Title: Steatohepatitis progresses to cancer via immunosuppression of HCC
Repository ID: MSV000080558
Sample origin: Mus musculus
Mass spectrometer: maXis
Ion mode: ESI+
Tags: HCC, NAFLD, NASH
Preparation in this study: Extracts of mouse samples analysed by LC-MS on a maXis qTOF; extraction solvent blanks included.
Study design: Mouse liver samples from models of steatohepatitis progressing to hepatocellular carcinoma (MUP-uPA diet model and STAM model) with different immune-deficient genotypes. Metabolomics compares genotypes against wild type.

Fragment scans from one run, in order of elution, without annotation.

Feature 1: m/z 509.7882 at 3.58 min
mzs = np.array([509.7888, 508.2819, 507.2938, 427.2502, 357.1787, 322.1881, 263.1379, 244.0943, 229.1526, 228.1322, 215.1405, 203.1066, 183.1103, 175.1215, 129.1024, 120.0791, 116.0664, 86.0944])
intensities = np.array([100, 9, 7, 6, 6, 8, 6, 6, 6, 16, 10, 6, 7, 6, 7, 14, 6, 28])

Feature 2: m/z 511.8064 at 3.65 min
mzs = np.array([511.8038, 510.2896, 434.2457, 406.7340, 406.2327, 405.7313, 261.1238, 239.1504, 235.1456, 233.1287, 214.1614, 213.1600, 201.1224, 186.1700, 185.1643, 136.0743, 120.0800, 86.0942])
intensities = np.array([6, 3, 3, 7, 41, 100, 7, 3, 3, 13, 4, 27, 3, 3, 34, 14, 5, 17])

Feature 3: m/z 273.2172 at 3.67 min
mzs = np.array([273.2189, 257.1886, 227.1735, 218.1128, 210.1154, 207.1591, 200.1924, 199.1820, 199.0820, 189.1319, 178.1434, 171.1165, 161.1370, 160.1313, 155.0563, 129.1031, 87.0969, 86.0944])
intensities = np.array([85, 5, 10, 5, 4, 5, 6, 20, 6, 5, 5, 5, 5, 88, 4, 8, 9, 100])

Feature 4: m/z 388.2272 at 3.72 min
mzs = np.array([388.2278, 386.2150, 368.1573, 261.1660, 258.1858, 257.1860, 229.1028, 228.1322, 213.1631, 200.1393, 181.0951, 160.1323, 153.1041, 120.0792, 112.0828, 104.0504, 93.0677, 86.0939])
intensities = np.array([100, 5, 4, 3, 10, 60, 8, 8, 3, 5, 8, 10, 5, 12, 3, 7, 4, 15])

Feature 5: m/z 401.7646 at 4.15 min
mzs = np.array([401.7656, 399.2302, 387.2604, 376.2026, 364.2372, 336.7178, 336.2168, 324.2305, 261.1287, 251.1520, 234.1229, 230.1546, 229.1531, 223.1537, 178.1347, 166.0611, 110.0679, 86.0951])
intensities = np.array([33, 12, 12, 27, 29, 14, 24, 14, 13, 37, 28, 13, 100, 17, 18, 17, 12, 13])

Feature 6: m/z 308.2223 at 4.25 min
mzs = np.array([308.2230, 298.2043, 291.2053, 290.2126, 270.1939, 265.2493, 262.2176, 248.2118, 192.1373, 179.1297, 172.0964, 152.1525, 145.0976, 137.0826, 136.0746, 119.0827, 97.1018, 81.0670])
intensities = np.array([100, 5, 5, 29, 3, 4, 8, 4, 5, 10, 3, 3, 6, 4, 9, 4, 4, 5])

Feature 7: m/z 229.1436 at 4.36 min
mzs = np.array([229.1446, 211.1313, 202.1010, 194.1256, 183.1400, 175.1084, 165.1170, 158.1030, 150.0952, 147.1202, 147.0975, 137.0984, 136.0491, 134.9791, 134.0623, 127.0723, 97.9865, 91.0499])
intensities = np.array([100, 32, 5, 6, 8, 28, 7, 8, 8, 21, 10, 7, 8, 6, 6, 6, 11, 8])

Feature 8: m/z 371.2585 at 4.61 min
mzs = np.array([371.2603, 369.2570, 369.2358, 356.2579, 355.2654, 354.2542, 333.2134, 312.1524, 270.1960, 241.1934, 235.1501, 195.1428, 185.1327, 183.1179, 171.1093, 161.1299, 121.0991, 119.0833])
intensities = np.array([100, 44, 31, 16, 72, 17, 18, 17, 28, 18, 16, 16, 18, 17, 21, 21, 17, 31])

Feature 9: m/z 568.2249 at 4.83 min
mzs = np.array([566.3843, 566.3137, 547.2042, 546.2068, 545.2083, 529.1989, 528.2006, 527.2010, 509.1869, 465.2534, 447.2417, 430.2338, 429.2299, 412.2241, 411.2215, 393.2097, 373.2753, 355.2564])
intensities = np.array([5, 4, 5, 27, 100, 6, 11, 72, 8, 11, 27, 12, 35, 15, 38, 39, 6, 5])

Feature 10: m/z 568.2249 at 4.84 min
mzs = np.array([547.2139, 546.2115, 545.2105, 529.1957, 528.2047, 527.1979, 509.1881, 465.2559, 448.2420, 447.2449, 430.2343, 429.2310, 412.2275, 411.2197, 394.2096, 393.2071, 373.2795, 355.2625])
intensities = np.array([15, 26, 100, 10, 21, 83, 13, 12, 9, 43, 14, 41, 15, 49, 9, 39, 7, 7])

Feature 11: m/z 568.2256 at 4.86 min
mzs = np.array([547.2159, 546.2147, 545.2108, 529.1985, 528.1998, 527.1992, 510.1970, 509.1889, 465.2522, 448.2422, 447.2411, 430.2370, 429.2314, 412.2252, 411.2217, 393.2116, 373.2782, 355.2658])
intensities = np.array([7, 17, 100, 9, 15, 70, 6, 9, 7, 4, 19, 7, 31, 7, 28, 16, 3, 4])

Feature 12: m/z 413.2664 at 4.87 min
mzs = np.array([413.2690, 411.2505, 411.1809, 395.2067, 393.2569, 368.1223, 337.2678, 303.1167, 295.2292, 280.1435, 257.1823, 215.1420, 212.1037, 185.0385, 147.1196, 147.0784, 127.0737, 105.0700])
intensities = np.array([100, 13, 11, 9, 6, 6, 7, 5, 11, 5, 8, 6, 5, 6, 5, 6, 5, 6])

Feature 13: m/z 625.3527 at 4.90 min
mzs = np.array([625.3523, 622.3467, 622.0328, 611.8553, 611.3518, 569.2924, 568.7945, 545.2053, 527.1989, 371.1886, 321.2456, 253.1674, 249.1604, 221.0938, 193.1042, 136.0754, 87.0977, 86.0932])
intensities = np.array([100, 24, 46, 14, 21, 18, 27, 16, 16, 22, 15, 23, 15, 17, 15, 68, 19, 46])

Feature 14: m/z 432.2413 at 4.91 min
mzs = np.array([432.2426, 430.2128, 429.8928, 312.2268, 311.2234, 294.2146, 293.2115, 275.1998, 212.1332, 211.1329, 193.1206, 174.1216, 173.1166, 165.1258, 156.1082, 155.1063, 140.1164, 139.1096])
intensities = np.array([9, 4, 8, 19, 100, 12, 57, 10, 4, 39, 8, 5, 38, 5, 4, 26, 4, 30])

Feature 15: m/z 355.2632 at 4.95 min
mzs = np.array([355.2643, 353.2318, 337.2509, 335.2215, 319.2522, 247.1731, 241.1979, 213.1606, 199.1506, 187.1509, 175.1470, 171.1212, 161.1340, 143.0891, 133.1025, 123.1193, 121.0984, 81.0659])
intensities = np.array([92, 100, 7, 6, 5, 6, 8, 13, 8, 6, 5, 9, 7, 5, 6, 8, 7, 6])

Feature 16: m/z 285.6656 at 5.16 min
mzs = np.array([283.1586, 274.1548, 272.1561, 260.1485, 257.1113, 252.2417, 251.1432, 251.0930, 242.1368, 233.1308, 224.1223, 215.1179, 206.1022, 205.1113, 196.0918, 187.1002, 178.0934, 95.0835])
intensities = np.array([13, 27, 30, 68, 12, 16, 59, 13, 14, 64, 100, 48, 16, 14, 22, 15, 16, 22])

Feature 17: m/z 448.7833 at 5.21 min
mzs = np.array([447.2778, 447.2461, 447.1990, 446.2964, 437.7773, 437.2762, 429.2373, 428.7665, 419.7788, 415.2923, 409.2815, 401.2644, 391.2804, 373.2776, 355.2609, 337.2478, 139.0462, 133.0983])
intensities = np.array([46, 72, 20, 21, 47, 100, 74, 25, 26, 23, 24, 35, 28, 42, 54, 20, 33, 27])

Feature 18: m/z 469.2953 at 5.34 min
mzs = np.array([465.2527, 457.7874, 448.7832, 448.2451, 447.2437, 446.7791, 446.2805, 437.7755, 437.2768, 431.2749, 430.2314, 429.2321, 419.2625, 411.2238, 410.2629, 373.2780, 355.2646, 159.1149])
intensities = np.array([9, 10, 15, 16, 65, 44, 100, 15, 48, 16, 6, 20, 9, 13, 6, 6, 16, 9])

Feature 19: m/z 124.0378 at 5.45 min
mzs = np.array([124.0387, 113.9624, 113.1533])
intensities = np.array([100, 4, 6])

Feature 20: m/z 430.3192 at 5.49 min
mzs = np.array([430.3148, 428.2895, 412.2921, 411.2816, 411.2212, 377.2244, 355.2726, 353.2322, 303.1555, 209.1911, 201.1382, 189.0930, 162.1142, 149.1330, 139.0474, 135.1123, 121.1015, 107.0855])
intensities = np.array([100, 5, 3, 3, 3, 4, 3, 5, 3, 3, 3, 2, 3, 4, 2, 4, 3, 3])

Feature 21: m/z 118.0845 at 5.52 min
mzs = np.array([118.0840, 83.1735])
intensities = np.array([100, 13])

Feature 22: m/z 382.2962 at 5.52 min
mzs = np.array([382.2979, 380.2578, 371.2116, 364.2762, 348.3123, 338.2704, 321.2485, 318.2437, 301.2184, 240.1918, 239.1700, 222.1535, 201.1457, 142.1208, 126.1278, 119.0867, 111.0443, 109.1003])
intensities = np.array([100, 12, 13, 10, 10, 13, 9, 9, 11, 10, 12, 13, 14, 11, 11, 9, 10, 16])

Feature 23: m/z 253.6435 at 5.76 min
mzs = np.array([244.1116, 242.1359, 235.1192, 224.1246, 222.1110, 207.1709, 205.0972, 196.0786, 195.1383, 169.0719, 165.0858, 165.0501, 163.0732, 151.0590, 146.0477, 107.0848, 96.0930, 83.0834])
intensities = np.array([55, 100, 61, 31, 43, 40, 50, 31, 30, 34, 31, 34, 34, 34, 30, 32, 35, 32])

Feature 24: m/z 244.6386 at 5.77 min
mzs = np.array([243.1332, 242.1358, 233.1291, 233.0905, 233.0410, 232.1072, 225.1208, 224.1239, 224.0979, 215.1202, 205.0965, 202.9224, 196.0977, 174.0990, 165.0672, 161.0769, 158.0670, 145.0969])
intensities = np.array([5, 100, 67, 4, 6, 3, 4, 31, 5, 5, 3, 3, 6, 3, 5, 5, 3, 5])

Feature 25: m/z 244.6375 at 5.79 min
mzs = np.array([243.1364, 242.1357, 233.1317, 227.1336, 224.1247, 223.1159, 216.1261, 215.1214, 214.8206, 206.1137, 191.1040, 170.0811, 147.1134, 146.1061, 145.0975, 129.0684, 97.9934, 81.0676])
intensities = np.array([8, 100, 83, 5, 19, 7, 5, 9, 6, 8, 9, 7, 6, 7, 8, 8, 5, 5])

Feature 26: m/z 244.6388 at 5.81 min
mzs = np.array([242.1362, 235.1094, 233.1312, 232.1133, 225.9044, 225.1167, 224.1257, 215.1223, 186.1014, 183.0842, 179.0820, 166.0804, 140.0124, 130.9967, 127.0733, 115.0375, 105.0672, 81.0660])
intensities = np.array([47, 9, 100, 10, 8, 11, 15, 22, 11, 12, 9, 10, 9, 7, 8, 10, 10, 8])

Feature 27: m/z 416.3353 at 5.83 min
mzs = np.array([416.3372, 414.3160, 397.3030, 375.2963, 359.2878, 358.2827, 357.2815, 339.2518, 321.2451, 201.1617, 175.1534, 175.1162, 145.1028, 144.0990, 139.1079, 127.1105, 119.0823, 85.0259])
intensities = np.array([100, 17, 4, 4, 4, 4, 11, 4, 7, 4, 4, 4, 4, 4, 3, 4, 4, 26])

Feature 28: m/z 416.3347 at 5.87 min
mzs = np.array([416.3361, 414.3210, 414.2535, 398.3064, 397.3147, 375.2863, 358.2794, 357.2803, 355.2655, 339.2655, 247.1716, 169.1251, 161.1288, 147.1180, 135.1150, 119.0852, 95.0826, 85.0232])
intensities = np.array([88, 42, 15, 16, 31, 31, 22, 100, 20, 16, 10, 11, 11, 11, 10, 15, 19, 14])

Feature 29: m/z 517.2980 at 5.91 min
mzs = np.array([515.3683, 514.3406, 497.2639, 495.2665, 495.1895, 467.2666, 449.2610, 432.2533, 431.2448, 414.2438, 413.2372, 395.2249, 322.2408, 321.2443, 239.1646, 201.1477, 193.1234, 132.0992])
intensities = np.array([25, 26, 23, 77, 34, 100, 70, 35, 56, 51, 49, 53, 29, 73, 61, 44, 57, 24])

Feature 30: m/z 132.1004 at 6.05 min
mzs = np.array([132.1009, 123.9643, 121.9651, 113.9610, 100.1040, 90.8993, 86.0942, 85.0255])
intensities = np.array([98, 7, 10, 5, 3, 3, 100, 6])

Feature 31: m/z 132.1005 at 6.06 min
mzs = np.array([132.0998, 130.0359, 129.9384, 129.0691, 123.9617, 123.0192, 121.9651, 113.9628, 99.0029, 90.9471, 86.0931])
intensities = np.array([100, 9, 5, 5, 5, 4, 11, 11, 7, 5, 85])

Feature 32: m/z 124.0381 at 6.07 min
mzs = np.array([124.0850, 124.0383, 123.9396, 123.0782, 123.0535])
intensities = np.array([15, 100, 3, 6, 16])

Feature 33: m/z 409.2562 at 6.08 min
mzs = np.array([409.2570, 407.3325, 407.2776, 407.2464, 389.2709, 372.2647, 371.2511, 353.2532, 312.2208, 300.0577, 280.2309, 271.2280, 249.1889, 173.1324, 161.1350, 123.1153, 119.0848, 109.0965])
intensities = np.array([100, 3, 2, 2, 4, 2, 3, 2, 1, 2, 2, 4, 2, 2, 2, 2, 2, 2])

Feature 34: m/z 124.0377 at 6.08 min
mzs = np.array([124.0384, 104.0303])
intensities = np.array([100, 5])

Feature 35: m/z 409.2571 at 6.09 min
mzs = np.array([409.2572, 407.2852, 407.2342, 389.2654, 375.2818, 373.2853, 372.2527, 371.2565, 357.2733, 355.2631, 353.2444, 272.2374, 271.2279, 249.1863, 247.1687, 189.1684, 95.0863, 81.0658])
intensities = np.array([100, 2, 2, 2, 2, 2, 2, 4, 2, 2, 4, 1, 9, 2, 2, 1, 2, 2])

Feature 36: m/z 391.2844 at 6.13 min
mzs = np.array([391.2858, 389.2679, 374.2779, 373.2714, 372.2634, 371.2574, 356.2646, 355.2628, 353.2465, 335.2357, 266.1692, 177.1287, 175.1128, 161.1299, 159.1154, 157.1025, 133.0982, 95.0837])
intensities = np.array([85, 26, 24, 75, 13, 56, 16, 100, 31, 16, 17, 9, 12, 9, 13, 8, 12, 8])

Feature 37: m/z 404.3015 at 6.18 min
mzs = np.array([402.2278, 369.2721, 352.2581, 351.2557, 277.2174, 276.2101, 275.1992, 269.1750, 259.2050, 245.1373, 229.1388, 177.1256, 159.1145, 155.1080, 149.1321, 133.0996, 126.1028, 109.0981])
intensities = np.array([31, 16, 18, 67, 48, 16, 23, 100, 22, 33, 49, 37, 23, 18, 32, 20, 17, 23])

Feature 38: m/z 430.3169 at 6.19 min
mzs = np.array([430.3153, 428.3427, 428.2716, 413.3031, 411.2905, 410.2938, 331.2560, 298.1401, 279.2359, 262.2444, 259.1919, 255.2091, 213.1191, 144.1027, 138.0486, 137.0452, 121.0998, 107.0820])
intensities = np.array([100, 14, 11, 11, 22, 15, 15, 15, 12, 13, 16, 12, 12, 18, 12, 88, 19, 13])

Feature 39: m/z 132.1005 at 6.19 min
mzs = np.array([132.1007, 88.0331, 86.0938])
intensities = np.array([100, 7, 86])

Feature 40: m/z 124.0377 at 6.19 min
mzs = np.array([124.0380, 113.0347, 110.9887, 100.9398, 83.0595, 80.0468])
intensities = np.array([100, 3, 5, 3, 3, 6])

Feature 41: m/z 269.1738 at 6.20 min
mzs = np.array([269.1756, 259.1466, 248.1226, 232.7829, 229.0914, 213.1291, 195.1320, 190.0497, 172.1298, 165.0932, 161.1311, 159.1152, 142.0333, 133.1007, 123.1154, 121.0995, 97.0624, 83.0825])
intensities = np.array([100, 11, 16, 18, 22, 10, 12, 18, 13, 11, 13, 22, 13, 15, 9, 18, 21, 11])

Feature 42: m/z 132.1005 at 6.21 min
mzs = np.array([132.1023, 121.9626, 115.0326, 113.9614, 88.0992, 86.0935])
intensities = np.array([100, 13, 8, 19, 10, 83])

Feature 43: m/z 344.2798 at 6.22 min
mzs = np.array([344.2805, 342.3005, 337.1774, 322.6580, 314.6976, 297.1591, 285.2080, 273.2129, 214.1816, 165.1543, 142.1168, 137.1334, 132.8822, 129.1413, 128.1414, 114.1278, 94.0749, 85.0257])
intensities = np.array([100, 24, 2, 2, 2, 2, 7, 2, 6, 2, 2, 2, 1, 2, 29, 5, 2, 14])

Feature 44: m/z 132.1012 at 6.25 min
mzs = np.array([132.0989, 121.9665, 113.9633, 112.9883, 106.0114, 88.0383, 86.0938])
intensities = np.array([100, 23, 5, 9, 8, 6, 64])

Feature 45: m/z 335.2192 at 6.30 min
mzs = np.array([335.2206, 333.2031, 326.1981, 318.2158, 315.2364, 310.2310, 303.1368, 301.2473, 292.2003, 292.1145, 266.1409, 265.1191, 223.2171, 201.1646, 185.1356, 179.1225, 167.1025, 139.0706])
intensities = np.array([100, 23, 2, 2, 3, 2, 2, 3, 2, 3, 3, 2, 2, 2, 2, 2, 2, 2])

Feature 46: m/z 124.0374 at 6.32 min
mzs = np.array([124.0377, 114.9654, 99.9449, 90.9433])
intensities = np.array([100, 4, 2, 4])

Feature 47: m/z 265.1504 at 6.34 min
mzs = np.array([262.1547, 255.1231, 245.1427, 244.1221, 242.1404, 240.2047, 235.1120, 233.1287, 232.1089, 224.1090, 211.1512, 196.0248, 183.1125, 180.0915, 175.0041, 131.9766, 119.0827, 113.9612])
intensities = np.array([45, 36, 77, 100, 62, 47, 70, 61, 45, 48, 47, 43, 40, 36, 38, 66, 42, 45])

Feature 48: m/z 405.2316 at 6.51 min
mzs = np.array([405.2272, 403.2490, 377.1989, 361.1858, 360.1884, 359.1902, 323.2533, 307.2635, 295.2260, 278.2123, 277.2161, 259.2064, 155.1080, 149.1335, 109.0996, 97.1031, 95.0818, 81.0665])
intensities = np.array([6, 4, 13, 5, 21, 100, 5, 5, 15, 9, 59, 6, 5, 5, 6, 5, 7, 4])

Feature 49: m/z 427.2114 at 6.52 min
mzs = np.array([427.2100, 425.2874, 363.2453, 355.2665, 348.2669, 347.2556, 345.2385, 329.2477, 303.2253, 286.2462, 285.2411, 263.1615, 224.1310, 223.1325, 148.0574, 135.0808, 119.0830, 85.0983])
intensities = np.array([44, 9, 12, 6, 7, 29, 16, 8, 6, 22, 100, 7, 6, 12, 6, 6, 11, 7])

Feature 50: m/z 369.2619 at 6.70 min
mzs = np.array([369.2616, 367.7410, 367.2472, 351.2333, 349.2466, 314.1844, 293.2081, 283.6920, 237.0641, 219.1740, 177.1230, 171.1180, 147.1188, 137.1014, 106.0600, 99.0761, 93.0677, 85.0256])
intensities = np.array([100, 5, 45, 5, 8, 5, 11, 5, 5, 7, 7, 5, 9, 5, 6, 7, 12, 21])

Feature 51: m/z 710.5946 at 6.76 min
mzs = np.array([369.2635, 367.2480, 365.2306, 320.3108, 319.3039, 318.3007, 300.2906, 282.2797])
intensities = np.array([2, 11, 5, 5, 27, 100, 8, 7])

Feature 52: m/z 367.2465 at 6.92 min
mzs = np.array([367.2464, 365.2278, 351.2598, 350.2286, 343.1144, 336.2212, 331.2140, 326.7283, 282.6887, 274.1752, 273.1773, 262.1566, 217.1297, 184.0855, 153.1178, 135.0788, 85.0622, 79.0552])
intensities = np.array([100, 8, 1, 1, 1, 1, 1, 1, 1, 1, 2, 2, 1, 1, 1, 1, 1, 1])

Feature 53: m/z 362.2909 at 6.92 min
mzs = np.array([360.2860, 345.2576, 329.2643, 328.2603, 327.2539, 325.2432, 312.2620, 309.2492, 290.0815, 272.2278, 271.2239, 235.2097, 235.1678, 225.2187, 151.1034, 97.0975, 95.0874, 81.0681])
intensities = np.array([13, 8, 23, 50, 100, 21, 7, 9, 7, 12, 33, 14, 9, 9, 8, 7, 6, 12])

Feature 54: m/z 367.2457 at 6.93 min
mzs = np.array([367.2457, 365.2713, 365.2311, 365.1353, 351.2502, 350.2380, 349.2368, 347.1319, 329.2515, 320.1741, 313.8819, 301.2244, 275.2034, 253.1247, 161.1293, 149.0979, 148.1154, 119.0868])
intensities = np.array([100, 3, 15, 2, 1, 2, 2, 1, 2, 1, 1, 1, 3, 1, 2, 1, 1, 1])

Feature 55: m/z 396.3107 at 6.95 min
mzs = np.array([396.3119, 394.2686, 394.2234, 358.2162, 357.2806, 355.1979, 337.2406, 248.2075, 221.1546, 217.1945, 211.2062, 144.1021, 128.0531, 125.0930, 121.0978, 109.0986, 88.0365, 85.0255])
intensities = np.array([100, 3, 1, 1, 3, 1, 2, 1, 2, 2, 2, 4, 2, 1, 1, 2, 1, 21])

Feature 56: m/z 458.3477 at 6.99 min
mzs = np.array([458.3480, 456.3315, 455.3312, 353.2321, 335.2251, 325.2389, 288.2248, 287.2206, 269.2110, 255.1594, 251.2036, 223.2043, 205.1908, 145.1031, 144.1006, 135.1141, 121.0977, 85.0255])
intensities = np.array([100, 2, 3, 3, 1, 4, 2, 14, 1, 1, 1, 4, 2, 1, 2, 2, 1, 10])

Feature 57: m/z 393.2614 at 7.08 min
mzs = np.array([393.2627, 391.2462, 391.2050, 382.2683, 374.2352, 373.2658, 362.0162, 333.2394, 309.2775, 255.1164, 244.2132, 217.1972, 151.1503, 136.1226, 110.0678, 88.0330, 85.0265, 81.0673])
intensities = np.array([100, 20, 2, 1, 1, 2, 2, 2, 3, 1, 1, 2, 1, 1, 2, 1, 2, 2])

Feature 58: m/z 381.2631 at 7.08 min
mzs = np.array([381.2609, 379.2499, 366.2581, 364.2568, 363.2597, 343.2315, 323.9729, 322.2757, 306.7591, 303.7906, 200.1574, 196.1162, 157.0992, 145.0984, 141.1056, 106.0512, 95.0828, 83.0812])
intensities = np.array([100, 21, 4, 3, 4, 2, 3, 5, 2, 2, 5, 2, 2, 2, 2, 2, 2, 3])

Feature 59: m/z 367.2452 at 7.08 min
mzs = np.array([367.2471, 365.3165, 365.2275, 365.1013, 351.2603, 349.2673, 323.9389, 307.2244, 306.2262, 279.0298, 243.0217, 236.1694, 220.2147, 195.1252, 185.1283, 163.1102, 119.0862, 96.0428])
intensities = np.array([100, 4, 12, 5, 8, 4, 5, 4, 3, 4, 4, 3, 4, 4, 4, 6, 5, 3])

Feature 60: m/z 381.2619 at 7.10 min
mzs = np.array([381.2616, 379.2441, 379.2027, 379.1542, 363.2520, 363.2201, 322.2754, 313.0908, 312.7410, 293.1658, 253.1414, 244.2074, 240.1381, 233.1556, 221.1666, 177.1703, 139.0712, 117.0676])
intensities = np.array([100, 22, 3, 3, 3, 2, 4, 2, 2, 2, 3, 2, 2, 1, 2, 1, 2, 1])
